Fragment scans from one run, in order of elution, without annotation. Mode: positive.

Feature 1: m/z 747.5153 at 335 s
184.074 [17.0%]
301.141 [100.0%]
414.299 [3.1%]
469.362 [75.2%]
575.498 [12.4%]
616.194 [2.7%]
687.357 [2.3%]
689.564 [75.5%]
741.554 [15.0%]
742.545 [10.5%]

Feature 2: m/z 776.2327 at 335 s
281.051 [11.2%]
355.070 [23.3%]
371.103 [28.8%]
429.090 [14.1%]
445.122 [15.3%]
593.459 [42.2%]
717.451 [39.9%]
730.540 [40.1%]
741.193 [14.1%]
776.233 [100.0%]

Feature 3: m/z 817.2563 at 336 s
179.105 [11.8%]
184.074 [25.8%]
219.173 [27.3%]
470.225 [10.7%]
730.539 [100.0%]
800.527 [23.6%]
805.561 [26.0%]
806.575 [24.4%]
807.566 [14.9%]
817.262 [70.7%]

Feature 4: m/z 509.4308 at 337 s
59.062 [32.5%]
118.086 [1.8%]
119.027 [15.4%]
179.104 [2.2%]
208.038 [2.3%]
247.175 [5.1%]
373.303 [6.2%]
451.367 [5.1%]
451.384 [4.3%]
509.437 [100.0%]

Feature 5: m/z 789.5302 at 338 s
184.073 [11.2%]
730.544 [8.9%]
731.542 [100.0%]
752.517 [6.0%]

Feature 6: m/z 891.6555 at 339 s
184.073 [8.0%]
327.291 [2.4%]
613.522 [12.8%]
614.525 [68.1%]
804.558 [100.0%]
806.499 [2.1%]
829.495 [2.9%]
874.555 [16.4%]

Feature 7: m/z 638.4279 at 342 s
88.112 [5.8%]
223.052 [2.6%]
271.206 [3.1%]
279.111 [2.5%]
335.176 [3.0%]
453.120 [5.2%]
509.186 [15.4%]
565.250 [16.5%]
621.313 [100.0%]
638.436 [35.7%]

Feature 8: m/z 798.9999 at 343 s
149.018 [12.2%]
184.071 [100.0%]
185.080 [4.5%]
391.289 [55.9%]
496.346 [11.1%]
778.544 [46.4%]
779.563 [4.6%]

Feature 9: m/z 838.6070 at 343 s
184.073 [10.1%]
780.557 [100.0%]
838.611 [22.2%]

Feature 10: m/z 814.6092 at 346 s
184.073 [11.0%]
755.460 [2.8%]
756.556 [100.0%]
814.602 [28.1%]

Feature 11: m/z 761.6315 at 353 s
184.073 [20.5%]
703.577 [100.0%]

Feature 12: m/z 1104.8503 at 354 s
184.073 [14.9%]
703.574 [100.0%]
704.577 [20.9%]
725.558 [86.0%]
726.539 [11.8%]
726.568 [16.1%]
727.576 [11.0%]
804.538 [10.4%]
806.571 [42.7%]
807.575 [12.8%]

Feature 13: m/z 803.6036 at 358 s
184.073 [17.2%]
219.175 [4.9%]
220.177 [4.1%]
413.269 [10.3%]
744.467 [4.3%]
745.558 [52.9%]
778.539 [6.1%]
782.573 [11.4%]
783.576 [10.6%]
803.598 [100.0%]

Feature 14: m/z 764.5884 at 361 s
184.073 [61.3%]
337.275 [6.9%]
579.538 [3.1%]
623.503 [100.0%]
706.541 [25.6%]
762.123 [2.3%]

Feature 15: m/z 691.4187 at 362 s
184.071 [5.8%]
301.140 [28.6%]
413.268 [100.0%]
691.421 [35.0%]

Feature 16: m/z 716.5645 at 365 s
184.073 [21.2%]
264.268 [6.5%]
282.283 [2.0%]
506.513 [1.6%]
518.479 [5.4%]
518.508 [3.6%]
536.496 [7.4%]
536.518 [4.8%]
698.557 [32.3%]
716.563 [100.0%]

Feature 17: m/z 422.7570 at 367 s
86.096 [2.1%]
124.999 [2.6%]
163.013 [2.2%]
295.191 [4.2%]
367.194 [100.0%]
419.255 [7.7%]
422.763 [35.9%]

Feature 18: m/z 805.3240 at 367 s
184.073 [100.0%]
496.340 [3.7%]
621.478 [8.5%]
622.488 [8.0%]
746.464 [3.9%]
746.497 [5.2%]
782.571 [17.0%]
785.574 [3.3%]
786.585 [4.7%]
787.614 [9.7%]

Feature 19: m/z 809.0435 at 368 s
86.097 [2.4%]
125.000 [5.8%]
184.073 [100.0%]
185.076 [35.3%]
186.078 [16.0%]
806.000 [4.4%]

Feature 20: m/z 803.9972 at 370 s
184.073 [46.4%]
185.077 [5.0%]
621.487 [11.3%]
745.477 [13.9%]
758.569 [19.3%]
782.572 [83.3%]
783.574 [100.0%]
784.575 [38.9%]

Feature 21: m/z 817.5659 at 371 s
184.073 [19.4%]
185.076 [2.7%]
628.534 [2.8%]
758.572 [9.3%]
759.575 [100.0%]
782.572 [4.8%]
783.576 [9.5%]
784.576 [7.7%]
785.578 [2.6%]
806.572 [13.9%]

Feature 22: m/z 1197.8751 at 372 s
758.565 [30.6%]
780.553 [54.7%]
782.568 [100.0%]
783.570 [46.3%]
804.553 [67.5%]
805.549 [61.3%]
806.570 [84.6%]
832.581 [44.6%]
854.568 [56.9%]
855.572 [36.2%]

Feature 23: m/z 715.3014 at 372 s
184.075 [24.0%]
573.509 [13.0%]
574.493 [100.0%]

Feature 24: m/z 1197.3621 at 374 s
184.074 [15.4%]
671.502 [16.7%]
758.571 [41.8%]
780.552 [75.1%]
782.569 [100.0%]
804.556 [98.0%]
805.557 [12.4%]
832.579 [17.3%]
854.562 [88.8%]
1197.347 [67.7%]

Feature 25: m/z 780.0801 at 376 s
146.982 [2.2%]
184.073 [35.5%]
185.077 [4.0%]
575.507 [5.7%]
597.486 [21.5%]
721.480 [29.5%]
758.570 [65.6%]
759.573 [100.0%]
760.577 [42.5%]

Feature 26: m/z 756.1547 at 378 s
125.000 [2.4%]
184.073 [100.0%]
185.075 [6.5%]
186.075 [2.2%]
575.493 [3.4%]
615.519 [2.3%]
615.543 [3.5%]
753.587 [2.4%]

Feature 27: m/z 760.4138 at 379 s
86.097 [2.6%]
125.000 [6.6%]
184.073 [100.0%]
185.076 [53.6%]
186.077 [29.2%]
497.344 [2.2%]
758.151 [11.7%]

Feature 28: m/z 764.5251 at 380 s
579.536 [60.1%]
623.506 [100.0%]
764.530 [95.3%]

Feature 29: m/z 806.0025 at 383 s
184.073 [60.9%]
185.076 [4.2%]
601.522 [4.5%]
623.501 [19.5%]
747.491 [30.9%]
747.574 [9.1%]
784.586 [74.9%]
785.589 [100.0%]
786.588 [34.1%]

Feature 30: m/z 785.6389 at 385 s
86.098 [3.9%]
125.000 [9.8%]
184.073 [100.0%]
184.857 [4.2%]
184.962 [6.5%]
185.075 [40.1%]
497.345 [2.7%]
523.361 [3.3%]
602.522 [3.4%]
783.088 [24.2%]

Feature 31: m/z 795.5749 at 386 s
184.073 [13.7%]
623.501 [10.4%]
626.526 [4.4%]
747.494 [13.9%]
784.588 [100.0%]
785.591 [6.6%]
795.579 [44.4%]

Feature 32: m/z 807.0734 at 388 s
184.072 [73.3%]
601.518 [18.5%]
602.524 [10.3%]
623.502 [100.0%]
624.503 [57.1%]
747.490 [99.8%]
748.494 [77.1%]
784.588 [17.1%]
785.596 [19.0%]
807.069 [32.8%]

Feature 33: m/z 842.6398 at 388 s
184.072 [10.0%]
784.585 [100.0%]
842.636 [25.8%]

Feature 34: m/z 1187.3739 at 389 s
184.071 [4.8%]
623.514 [5.4%]
747.505 [5.5%]
772.568 [4.7%]
772.598 [4.3%]
784.585 [87.8%]
785.582 [4.3%]
806.568 [100.0%]
807.569 [7.3%]
1187.365 [28.9%]

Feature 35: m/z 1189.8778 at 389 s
184.072 [14.6%]
784.586 [88.1%]
785.590 [100.0%]
786.593 [59.2%]
787.581 [18.6%]
806.567 [51.1%]
807.566 [22.5%]
808.580 [47.9%]
809.592 [46.3%]
810.591 [33.2%]

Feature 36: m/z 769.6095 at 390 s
579.536 [15.4%]
580.539 [100.0%]
752.554 [10.6%]

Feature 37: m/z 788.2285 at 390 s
184.073 [100.0%]
185.076 [38.0%]
186.078 [32.7%]
729.486 [35.6%]
772.588 [30.0%]
773.595 [42.3%]
774.590 [20.0%]
784.587 [34.9%]
785.590 [53.3%]
786.594 [22.6%]

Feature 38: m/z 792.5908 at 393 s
184.074 [20.0%]
651.534 [2.8%]
734.573 [32.2%]
790.060 [0.8%]
792.594 [100.0%]

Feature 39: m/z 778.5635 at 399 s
184.073 [19.2%]
264.266 [2.0%]
579.537 [100.0%]
609.512 [2.7%]
637.515 [28.1%]
743.608 [2.3%]
760.593 [15.1%]
761.592 [18.0%]
762.585 [5.6%]
773.607 [5.3%]

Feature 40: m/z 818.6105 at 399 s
184.073 [21.6%]
760.587 [100.0%]
818.612 [95.1%]

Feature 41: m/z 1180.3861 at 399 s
184.078 [14.7%]
760.589 [32.3%]
782.570 [50.6%]
783.608 [15.6%]
784.599 [19.5%]
794.600 [18.8%]
816.597 [42.2%]
818.583 [33.5%]
840.622 [19.4%]
1180.380 [100.0%]

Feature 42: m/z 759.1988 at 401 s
125.000 [2.4%]
184.073 [100.0%]
185.076 [12.7%]

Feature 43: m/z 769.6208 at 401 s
184.073 [36.5%]
185.076 [4.5%]
760.586 [100.0%]
761.590 [93.1%]
762.595 [4.0%]

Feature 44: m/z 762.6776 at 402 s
86.097 [3.7%]
124.999 [8.8%]
184.072 [100.0%]
185.075 [59.2%]
186.077 [38.7%]
497.344 [3.6%]
498.348 [3.1%]
579.525 [2.4%]
760.162 [17.2%]

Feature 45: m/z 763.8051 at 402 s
125.000 [3.6%]
184.073 [100.0%]
185.076 [56.9%]
186.077 [44.8%]
187.080 [7.0%]
761.161 [9.1%]

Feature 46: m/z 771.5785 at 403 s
184.073 [29.6%]
185.075 [2.8%]
577.519 [3.4%]
599.500 [11.5%]
723.492 [15.0%]
760.586 [100.0%]
761.592 [7.1%]

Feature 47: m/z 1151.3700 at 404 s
184.073 [5.7%]
599.508 [2.6%]
723.503 [6.3%]
760.587 [89.3%]
761.586 [7.9%]
782.570 [100.0%]
783.578 [6.9%]
1151.366 [28.1%]

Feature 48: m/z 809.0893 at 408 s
184.072 [61.2%]
603.535 [26.2%]
604.542 [16.2%]
625.515 [86.4%]
626.518 [52.2%]
749.511 [100.0%]
750.508 [81.4%]
786.605 [42.6%]
788.610 [16.1%]
809.090 [37.1%]

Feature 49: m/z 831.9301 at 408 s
184.073 [40.9%]
185.076 [3.1%]
627.537 [3.3%]
649.517 [42.9%]
773.509 [48.3%]
786.596 [24.1%]
808.579 [2.1%]
810.594 [98.2%]
811.600 [100.0%]
812.613 [17.3%]

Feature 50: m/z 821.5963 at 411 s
184.074 [32.2%]
649.516 [13.3%]
652.530 [2.9%]
773.513 [15.9%]
808.596 [3.9%]
809.579 [2.4%]
810.603 [100.0%]
811.602 [8.2%]
812.612 [2.8%]
813.612 [4.0%]

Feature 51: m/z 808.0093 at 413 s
184.073 [48.9%]
185.077 [5.2%]
603.536 [3.8%]
625.520 [16.7%]
749.511 [22.2%]
786.603 [84.8%]
787.606 [100.0%]
788.605 [31.0%]

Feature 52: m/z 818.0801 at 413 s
184.072 [1.7%]
502.332 [2.7%]
503.336 [2.9%]
506.365 [6.4%]
507.362 [2.1%]
526.324 [2.0%]
675.449 [1.6%]
675.937 [4.6%]
810.607 [1.6%]
818.077 [100.0%]

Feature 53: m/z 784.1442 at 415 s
184.073 [100.0%]
185.076 [4.5%]
758.548 [4.5%]
759.569 [3.8%]

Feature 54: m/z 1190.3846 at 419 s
184.073 [8.9%]
760.593 [7.0%]
774.602 [24.4%]
786.602 [100.0%]
787.603 [10.3%]
796.580 [10.3%]
808.583 [91.0%]
809.579 [9.3%]
834.589 [7.5%]
1190.387 [98.3%]

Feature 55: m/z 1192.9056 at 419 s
768.587 [10.1%]
786.599 [100.0%]
787.612 [48.0%]
808.580 [63.0%]
809.576 [19.1%]
810.581 [13.9%]
812.610 [17.3%]
812.638 [17.5%]
813.626 [13.6%]
834.591 [16.7%]

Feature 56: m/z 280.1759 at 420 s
121.029 [4.8%]
122.033 [3.9%]
149.023 [98.9%]
150.026 [100.0%]
205.087 [5.4%]
206.089 [19.2%]

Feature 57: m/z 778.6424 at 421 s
184.073 [40.5%]
185.078 [7.9%]
186.076 [7.6%]
579.539 [4.8%]
637.554 [51.4%]
720.591 [100.0%]
743.627 [9.1%]
748.618 [6.7%]
768.600 [5.8%]
769.596 [5.6%]

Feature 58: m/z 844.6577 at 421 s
184.073 [11.2%]
786.604 [100.0%]

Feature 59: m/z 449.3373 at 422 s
59.061 [100.0%]
407.380 [38.4%]

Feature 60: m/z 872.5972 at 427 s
184.073 [8.3%]
813.621 [11.7%]
814.627 [100.0%]

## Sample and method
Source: Mus musculus
Treatment: control diet
Time: 24 weeks of age
Material: plasma
Strain: C57BL/6
Data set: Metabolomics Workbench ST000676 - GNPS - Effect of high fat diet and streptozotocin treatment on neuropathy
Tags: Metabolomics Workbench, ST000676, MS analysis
